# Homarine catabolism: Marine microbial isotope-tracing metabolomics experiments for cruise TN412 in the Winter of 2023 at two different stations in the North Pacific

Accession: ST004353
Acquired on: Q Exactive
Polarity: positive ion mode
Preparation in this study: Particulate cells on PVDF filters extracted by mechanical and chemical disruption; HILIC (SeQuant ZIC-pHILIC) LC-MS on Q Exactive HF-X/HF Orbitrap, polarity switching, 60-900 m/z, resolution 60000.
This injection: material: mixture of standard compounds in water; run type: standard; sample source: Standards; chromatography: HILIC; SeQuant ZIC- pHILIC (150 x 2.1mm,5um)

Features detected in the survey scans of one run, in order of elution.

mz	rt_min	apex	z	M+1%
324.077	19.93	2.6e4	-	-
140.004	19.99	2.7e5	-	-
95.050	19.99	2.3e5	1	10
113.110	19.99	5.0e4	-	-
104.071	20.01	2.8e5	-	-
90.526	20.04	9.6e4	-	-
165.064	20.04	2.6e4	-	-
102.034	20.08	9.8e4	-	-
239.965	20.08	3.1e4	-	-
87.092	20.10	3.3e4	-	-
103.087	20.13	7.5e4	-	-
77.039	20.16	6.7e4	-	-
212.986	20.16	2.6e4	-	-
83.018	20.17	3.8e4	-	-
454.961	20.17	2.6e4	-	-
97.077	20.21	7.9e4	-	-
178.123	20.22	2.7e4	-	-
99.532	20.24	7.7e4	-	-
127.076	20.24	3.0e4	-	-
93.070	20.25	4.5e4	-	-
109.076	20.25	3.0e4	-	-
103.087	20.27	1.1e5	-	-
102.034	20.27	9.7e4	-	-
112.087	20.27	6.7e4	-	-
83.061	20.28	2.7e5	-	-
87.056	20.28	6.6e4	-	-
136.087	20.28	4.3e4	-	-
124.087	20.30	1.5e5	-	-
140.082	20.30	6.3e4	-	-
61.048	20.31	3.1e4	-	-
94.546	20.33	1.2e5	-	-
74.061	20.34	2.5e5	-	-
91.051	20.34	2.9e4	-	-
215.089	20.38	6.9e4	-	-
95.050	20.39	2.4e5	-	-
124.051	20.39	3.7e4	-	-
140.004	20.41	2.6e5	-	-
329.964	20.41	2.7e4	-	-
149.082	20.41	2.6e4	-	-
103.087	20.42	6.4e4	-	-
649.883	20.42	2.8e4	-	-
108.056	20.44	4.1e4	-	-
127.087	20.44	3.2e4	-	-
88.076	20.47	2.4e5	1	7
112.062	20.47	6.5e4	-	-
96.056	20.47	3.7e4	-	-
517.892	20.47	3.3e4	-	-
113.071	20.49	1.2e5	-	-
132.102	20.49	2.7e4	-	-
95.061	20.50	6.5e4	-	-
166.098	20.50	2.9e4	-	-
120.056	20.50	2.7e4	-	-
171.102	20.50	2.6e4	-	-
95.050	20.52	2.6e5	-	-
83.536	20.52	6.7e4	-	-
110.072	20.54	9.9e4	-	-
116.989	20.54	7.0e4	-	-
111.092	20.54	4.2e4	-	-
79.019	20.54	2.6e4	-	-
83.038	20.55	6.3e4	-	-
140.004	20.57	2.3e5	-	-
94.546	20.58	9.9e4	-	-
142.996	20.58	2.9e4	-	-
70.066	20.61	6.3e4	-	-
129.077	20.63	3.0e4	-	-
116.953	20.63	2.8e4	-	-
221.024	20.64	2.7e4	-	-
94.546	20.66	1.3e5	-	-
140.004	20.71	2.8e5	-	-
213.973	20.71	3.5e4	-	-
181.122	20.71	3.0e4	-	-
77.039	20.75	6.9e4	-	-
95.050	20.77	2.8e5	-	-
104.071	20.85	2.6e5	-	-
92.037	20.85	2.0e5	-	-
242.020	20.85	4.5e4	-	-
71.030	20.85	3.4e4	-	-
101.035	20.85	3.0e4	-	-
542.941	20.85	2.8e4	-	-
111.092	20.88	6.5e4	-	-
60.065	20.89	4.5e4	-	-
128.082	20.94	2.7e4	-	-
140.004	20.95	2.4e5	-	-
85.077	20.97	1.4e5	-	-
77.039	20.98	6.2e4	-	-
134.964	20.98	2.9e4	-	-
126.103	21.03	2.7e4	-	-
83.061	21.05	2.6e5	-	-
141.114	21.05	7.0e4	-	-
60.045	21.06	2.6e5	-	-
77.039	21.14	6.7e4	-	-
84.045	21.14	2.6e4	-	-
91.055	21.15	7.3e4	-	-
83.061	21.19	2.3e5	1	8
101.071	21.19	8.1e4	-	-
103.087	21.19	7.2e4	-	-
126.066	21.19	4.5e4	-	-
102.067	21.19	3.2e4	-	-
140.004	21.20	2.3e5	-	-
140.082	21.20	6.9e4	-	-
169.122	21.23	3.0e4	-	-
95.050	21.25	2.8e5	-	-
140.004	21.25	2.6e5	-	-
107.071	21.25	4.2e4	-	-
115.956	21.25	3.2e4	-	-
234.185	21.26	2.7e4	-	-
77.039	21.28	6.7e4	-	-
83.061	21.30	2.0e5	-	-
93.022	21.30	1.3e5	-	-
83.018	21.33	5.2e4	-	-
127.076	21.33	2.9e4	-	-
178.123	21.33	2.7e4	-	-
95.050	21.37	2.8e5	-	-
81.045	21.44	2.9e4	-	-
140.997	21.45	7.5e4	-	-
104.071	21.47	2.7e5	-	-
83.061	21.47	2.5e5	-	-
94.546	21.47	1.0e5	-	-
416.979	21.53	2.8e4	-	-
140.004	21.58	2.2e5	-	-
140.997	21.58	7.2e4	-	-
83.039	21.65	3.3e4	-	-
125.096	21.69	3.3e4	-	-
94.546	21.70	1.2e5	-	-
111.040	21.70	8.8e4	-	-
178.986	21.70	2.7e4	-	-
94.546	21.72	8.1e4	-	-
118.035	21.73	2.3e5	-	-
77.039	21.75	7.1e4	-	-
139.988	21.78	3.1e4	-	-
85.077	21.84	9.5e4	-	-
163.075	21.90	3.4e4	-	-
95.050	21.92	2.7e5	-	-
94.546	21.92	1.0e5	-	-
141.114	21.96	3.1e4	-	-
102.022	22.01	2.7e5	-	-
215.089	22.01	7.4e4	-	-
649.884	22.01	2.8e4	-	-
140.004	22.03	2.4e5	-	-
85.077	22.03	1.3e5	-	-
103.087	22.03	6.6e4	-	-
83.061	22.04	2.4e5	-	-
233.981	22.04	6.4e4	-	-
240.142	22.06	2.9e4	-	-
279.001	22.09	2.6e4	-	-
104.071	22.12	2.7e5	-	-
75.100	22.12	5.7e4	-	-
149.060	22.15	2.7e4	-	-
120.056	22.20	2.8e4	-	-
140.004	22.21	2.2e5	-	-
64.017	22.24	2.8e4	-	-
111.092	22.26	8.6e4	-	-
153.091	22.29	2.9e4	-	-
104.071	22.33	2.7e5	-	-
112.051	22.33	4.5e4	-	-
192.138	22.33	3.1e4	-	-
257.267	22.35	2.8e4	-	-
269.035	22.37	4.6e4	-	-
99.092	22.37	2.6e4	-	-
226.180	22.38	3.4e4	-	-
185.117	22.38	2.7e4	-	-
103.087	22.40	8.2e4	-	-
140.004	22.41	2.4e5	-	-
329.964	22.41	3.4e4	-	-
83.039	22.41	3.1e4	-	-
221.024	22.41	2.6e4	-	-
141.114	22.43	1.4e5	-	-
100.087	22.43	1.3e5	-	-
87.092	22.43	7.1e4	-	-
60.057	22.43	4.9e4	-	-
132.102	22.44	2.8e4	-	-
134.071	22.44	2.7e4	-	-
101.108	22.44	2.6e4	-	-
85.077	22.46	2.8e5	-	-
112.087	22.46	7.0e4	-	-
119.082	22.46	6.2e4	-	-
74.061	22.52	2.3e5	-	-
138.066	22.52	4.5e4	-	-
110.072	22.54	1.3e5	-	-
135.067	22.54	2.9e4	-	-
137.082	22.55	4.6e4	-	-
199.181	22.55	2.6e4	-	-
140.004	22.57	2.5e5	-	-
123.067	22.58	5.0e4	-	-
110.072	22.60	9.1e4	-	-
253.965	22.60	4.5e4	-	-
178.123	22.60	2.7e4	-	-
85.040	22.60	2.7e4	-	-
367.094	22.60	2.6e4	-	-
183.102	22.61	2.7e4	-	-
111.040	22.69	8.0e4	-	-
94.546	22.74	1.1e5	-	-
140.004	22.75	2.4e5	-	-
100.087	22.77	1.6e5	-	-
124.051	22.77	4.0e4	-	-
139.988	22.79	2.8e4	-	-
103.087	22.80	1.1e5	-	-
87.092	22.80	9.6e4	-	-
119.082	22.80	6.6e4	-	-
102.067	22.80	3.4e4	-	-
98.978	22.80	3.3e4	-	-
130.098	22.80	3.3e4	-	-
83.038	22.85	7.2e4	-	-
114.055	22.85	3.1e4	-	-
143.040	22.89	8.6e4	-	-
100.087	22.97	2.1e5	-	-
73.077	22.97	1.4e5	-	-
89.035	22.97	2.7e4	-	-
77.039	22.99	7.9e4	-	-
74.061	23.00	2.1e5	-	-
512.895	23.00	2.6e4	-	-
102.034	23.02	9.8e4	-	-
166.071	23.02	3.4e4	-	-
247.983	23.02	2.8e4	-	-
119.069	23.08	1.7e5	-	-
103.087	23.08	6.3e4	-	-
88.024	23.08	3.0e4	-	-
76.040	23.08	2.8e4	-	-
305.962	23.08	2.7e4	-	-
100.087	23.09	2.2e5	-	-
473.902	23.09	2.9e4	-	-
647.884	23.11	3.5e4	-	-
247.961	23.12	3.8e4	-	-
80.980	23.12	2.9e4	-	-
269.011	23.14	1.6e5	-	-
94.546	23.14	1.2e5	-	-
503.912	23.14	3.5e4	-	-
498.951	23.14	3.2e4	-	-
226.021	23.16	8.6e4	-	-
106.087	23.16	4.4e4	-	-
502.915	23.16	3.0e4	-	-
83.038	23.17	9.2e4	-	-
98.978	23.17	4.3e4	-	-
313.000	23.19	2.4e5	1	28
191.957	23.19	7.2e4	-	-
200.043	23.19	5.8e4	-	-
196.961	23.19	2.6e4	-	-
231.983	23.20	1.9e5	-	-
102.092	23.22	1.3e5	-	-
157.980	23.22	9.9e4	-	-
208.967	23.23	6.5e4	-	-
412.948	23.23	3.1e4	-	-
345.942	23.23	2.8e4	-	-
517.892	23.23	2.8e4	-	-
173.081	23.23	2.8e4	-	-
102.128	23.23	2.7e4	-	-
190.957	23.25	2.3e5	-	-
141.005	23.25	1.1e5	-	-
213.973	23.25	3.2e4	-	-
77.039	23.26	1.0e5	-	-
98.978	23.26	4.8e4	-	-
216.006	23.28	1.5e5	-	-
314.998	23.28	7.1e4	-	-
83.038	23.29	1.1e5	-	-
88.024	23.29	4.2e4	-	-
174.993	23.29	2.7e4	-	-
60.056	23.31	3.7e4	-	-
144.113	23.31	3.1e4	-	-
217.006	23.32	5.6e4	-	-
101.108	23.32	4.5e4	-	-
203.007	23.32	3.2e4	-	-
127.075	23.32	2.8e4	-	-
227.018	23.34	9.8e4	-	-
142.002	23.34	9.3e4	-	-
71.061	23.34	7.0e4	-	-
171.124	23.34	4.1e4	-	-
197.995	23.34	3.4e4	-	-
120.973	23.34	3.4e4	-	-
173.993	23.36	1.8e5	-	-
171.960	23.36	7.9e4	-	-
186.036	23.36	2.7e4	-	-
289.001	23.36	2.6e4	-	-
240.998	23.37	1.1e5	-	-
145.028	23.37	6.2e4	-	-
117.103	23.37	3.7e4	-	-
305.962	23.37	2.7e4	-	-
182.024	23.39	1.2e5	-	-
143.040	23.39	8.6e4	-	-
184.057	23.39	4.4e4	-	-
649.883	23.39	2.7e4	-	-
329.964	23.40	3.3e4	-	-
215.089	23.42	1.1e5	-	-
83.039	23.42	5.0e4	-	-
144.052	23.42	2.8e4	-	-
160.013	23.43	1.7e5	-	-
98.978	23.43	5.1e4	-	-
301.952	23.43	3.2e4	-	-
605.893	23.43	2.7e4	-	-
120.033	23.45	8.5e4	-	-
181.122	23.45	3.1e4	-	-
83.536	23.46	1.3e5	-	-
168.044	23.46	1.1e5	-	-
92.542	23.46	3.1e4	-	-
120.024	23.48	7.6e4	-	-
96.053	23.49	5.5e4	-	-
167.047	23.51	8.6e4	-	-
416.978	23.51	3.4e4	-	-
475.935	23.51	2.6e4	-	-
127.017	23.54	3.5e4	-	-
116.989	23.56	1.7e5	-	-
99.532	23.57	1.1e5	-	-
156.983	23.57	9.1e4	-	-
257.962	23.59	3.4e4	-	-
319.114	23.59	2.8e4	-	-
127.074	23.59	2.6e4	-	-
88.024	23.62	5.2e4	-	-
75.056	23.63	2.7e5	-	-
175.990	23.63	3.5e4	-	-
142.004	23.63	2.9e4	-	-
94.546	23.65	1.1e5	-	-
245.995	23.68	2.9e4	-	-
148.944	23.68	2.8e4	-	-
329.965	23.68	2.7e4	-	-
127.075	23.69	3.7e4	-	-
60.056	23.69	3.4e4	-	-
126.021	23.69	2.6e4	-	-
156.077	23.71	3.0e4	-	-
100.087	23.72	2.3e5	-	-
141.114	23.72	2.1e5	-	-
188.923	23.72	7.6e4	-	-
171.124	23.72	5.1e4	-	-
271.008	23.72	4.9e4	-	-
144.113	23.72	3.3e4	-	-
62.025	23.72	2.9e4	-	-
517.892	23.72	2.8e4	-	-
177.055	23.72	2.6e4	-	-
119.090	23.72	2.6e4	-	-
120.024	23.74	9.5e4	-	-
103.051	23.74	9.5e4	-	-
162.076	23.74	5.1e4	-	-
224.037	23.74	3.1e4	-	-
157.086	23.74	3.0e4	-	-
128.071	23.74	3.0e4	-	-
173.081	23.74	2.7e4	-	-
83.038	23.75	1.4e5	-	-
153.010	23.75	4.9e4	-	-
95.086	23.77	2.2e5	-	-
145.935	23.77	3.2e4	-	-
96.053	23.78	7.9e4	-	-
98.978	23.78	4.9e4	-	-
120.056	23.78	2.7e4	-	-
94.546	23.80	1.2e5	-	-
112.062	23.80	9.0e4	-	-
192.954	23.80	8.1e4	-	-
133.967	23.80	5.8e4	-	-
80.050	23.80	5.7e4	-	-
75.100	23.81	5.7e4	-	-
159.022	23.81	3.4e4	-	-
85.051	23.81	3.1e4	-	-
92.542	23.81	2.9e4	-	-
136.997	23.83	6.8e4	-	-
172.946	23.83	3.9e4	-	-
218.003	23.84	6.2e4	-	-
116.989	23.86	1.9e5	-	-
83.018	23.86	8.2e4	-	-
118.986	23.86	6.1e4	-	-
192.990	23.86	5.0e4	-	-
98.991	23.86	3.2e4	-	-
139.075	23.86	2.9e4	-	-
99.081	23.86	2.7e4	-	-
473.902	23.88	2.9e4	-	-
81.521	23.88	2.7e4	-	-
83.038	23.89	1.4e5	-	-
203.994	23.89	4.3e4	-	-
62.025	23.89	3.7e4	-	-
284.988	23.91	8.0e4	-	-
164.921	23.91	4.4e4	-	-
148.097	23.91	4.1e4	-	-
125.986	23.91	3.2e4	-	-
102.128	23.91	2.7e4	-	-
86.061	23.92	2.0e5	-	-
206.934	23.92	5.9e4	-	-
150.977	23.92	5.0e4	-	-
157.122	23.92	3.2e4	-	-
88.024	23.94	6.4e4	-	-
213.078	23.94	4.4e4	-	-
127.075	23.94	4.0e4	-	-
80.035	23.94	3.2e4	-	-
217.983	23.94	3.1e4	-	-
76.040	23.95	8.9e4	-	-
83.039	23.95	7.0e4	-	-
203.007	23.95	3.2e4	-	-
177.026	23.95	3.1e4	-	-
154.098	23.95	2.7e4	-	-
134.999	23.97	2.5e5	-	-
104.908	23.98	6.1e4	-	-
127.075	23.98	4.4e4	-	-
201.021	23.98	3.6e4	-	-
110.009	23.98	3.3e4	-	-
124.051	24.00	3.9e4	-	-
98.991	24.01	4.4e4	-	-
98.978	24.01	4.1e4	-	-
190.108	24.01	3.6e4	-	-
230.085	24.01	3.5e4	-	-
228.233	24.01	2.7e4	-	-
517.892	24.01	2.7e4	-	-
159.027	24.01	2.7e4	-	-
121.102	24.01	2.7e4	-	-
81.071	24.03	3.5e4	-	-
305.962	24.03	2.8e4	-	-
